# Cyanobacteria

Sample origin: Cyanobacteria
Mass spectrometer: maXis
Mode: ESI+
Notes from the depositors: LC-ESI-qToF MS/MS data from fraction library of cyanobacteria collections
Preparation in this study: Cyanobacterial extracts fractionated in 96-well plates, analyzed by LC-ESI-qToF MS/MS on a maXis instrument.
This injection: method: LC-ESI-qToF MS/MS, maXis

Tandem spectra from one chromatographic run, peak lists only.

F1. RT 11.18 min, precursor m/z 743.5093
[122.0977:26]
[129.9890:30]
[176.9493:26]
[226.9498:25]
[253.1167:27]
[295.0827:28]
[305.1505:28]
[373.2719:31]
[472.9019:27]
[545.3857:34]
[631.3753:39]
[631.3876:48]
[645.5070:26]
[739.5290:32]
[739.5714:37]
[741.4756:54]
[741.5320:65]
[743.5078:999]

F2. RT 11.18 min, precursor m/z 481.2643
[155.0688:54]
[155.1481:59]
[198.2224:61]
[243.1256:68]
[256.2549:55]
[312.1015:73]
[318.0224:63]
[393.1486:54]
[413.2740:53]
[415.2548:66]
[441.2952:126]
[441.3286:175]
[442.2984:71]
[462.5128:105]
[478.7775:53]
[479.2523:54]
[479.4441:67]
[481.2610:999]

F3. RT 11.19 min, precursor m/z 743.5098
[197.9923:14]
[213.0670:14]
[217.1174:16]
[233.1042:15]
[235.1311:15]
[426.3712:14]
[431.9085:14]
[533.3065:20]
[545.3795:29]
[595.4572:13]
[631.3745:22]
[631.4151:25]
[655.4927:14]
[679.4382:23]
[709.4297:16]
[725.4929:14]
[741.4990:31]
[743.5056:999]

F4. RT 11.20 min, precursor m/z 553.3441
[222.1357:49]
[254.2812:55]
[271.1002:50]
[309.2207:48]
[312.2467:89]
[313.1777:54]
[441.2146:61]
[442.2181:49]
[453.4225:61]
[482.2712:60]
[495.5792:49]
[497.2762:999]
[498.2814:271]
[499.2538:52]
[532.5819:51]
[549.8616:50]
[550.6025:78]
[551.3531:656]

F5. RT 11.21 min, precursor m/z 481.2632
[141.1706:57]
[158.9665:51]
[177.0363:51]
[179.1399:57]
[191.0032:76]
[226.9583:51]
[242.2817:53]
[257.0930:52]
[268.0285:53]
[275.1658:53]
[331.3406:60]
[392.2840:52]
[411.7489:58]
[421.3721:51]
[441.3259:176]
[474.3143:56]
[479.2534:69]
[481.2609:999]

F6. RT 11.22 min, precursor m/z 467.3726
[129.9910:11]
[163.0758:10]
[197.9730:11]
[226.9516:15]
[233.2261:10]
[264.0102:10]
[265.9602:21]
[349.8635:13]
[421.3519:13]
[423.3576:18]
[447.8841:10]
[464.2651:18]
[464.3085:14]
[464.5376:15]
[465.2002:10]
[465.3866:27]
[465.5236:13]
[467.3704:999]

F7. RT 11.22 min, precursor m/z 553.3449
[98.0331:89]
[121.1012:74]
[156.0741:85]
[177.0842:76]
[185.9460:85]
[215.0825:84]
[287.1495:79]
[323.2684:98]
[466.2568:89]
[487.3907:81]
[497.2766:279]
[498.2833:209]
[505.4428:74]
[514.4046:74]
[550.6216:168]
[551.3563:999]
[551.5882:76]
[551.8380:120]

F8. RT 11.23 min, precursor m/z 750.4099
[158.9617:44]
[200.1071:52]
[235.0900:56]
[418.2572:53]
[494.5599:76]
[653.3201:66]
[654.3169:45]
[679.4412:46]
[709.3788:999]
[710.3834:393]
[711.3773:420]
[712.3762:180]
[746.4907:68]
[746.8375:134]
[747.5177:56]
[747.8547:61]
[748.5439:56]
[748.8505:94]

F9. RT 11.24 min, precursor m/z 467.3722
[129.9843:6]
[195.1349:6]
[226.9498:8]
[249.1359:6]
[265.9583:8]
[299.1131:5]
[307.1523:5]
[309.9142:6]
[317.0890:6]
[373.7020:5]
[417.3738:5]
[419.3302:5]
[464.3011:11]
[464.5129:8]
[465.2279:9]
[465.3744:8]
[465.5160:5]
[467.3703:999]

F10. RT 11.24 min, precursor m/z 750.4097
[271.1232:40]
[655.3073:53]
[691.4826:48]
[693.3499:118]
[694.3464:42]
[709.3792:999]
[710.3802:406]
[711.3771:766]
[712.3852:340]
[713.3857:58]
[746.8370:40]
[747.5156:58]
[747.5708:67]
[747.8572:111]

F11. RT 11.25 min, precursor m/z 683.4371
[189.0526:50]
[198.9541:43]
[226.9554:44]
[268.1524:54]
[274.1467:52]
[294.9385:45]
[331.1813:50]
[347.1899:45]
[357.2090:48]
[439.3820:49]
[457.2705:55]
[494.5696:87]
[496.2664:49]
[519.2408:44]
[519.3088:47]
[622.4294:46]
[681.4779:95]
[683.4304:999]

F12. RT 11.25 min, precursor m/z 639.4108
[171.1149:62]
[235.1355:62]
[264.1683:58]
[287.0753:57]
[303.1505:63]
[305.1673:55]
[315.1710:55]
[323.1999:90]
[348.3940:55]
[367.3042:80]
[370.2281:62]
[397.2231:55]
[405.2644:55]
[437.2711:55]
[569.3177:82]
[636.4399:95]
[637.4473:77]
[639.4077:999]
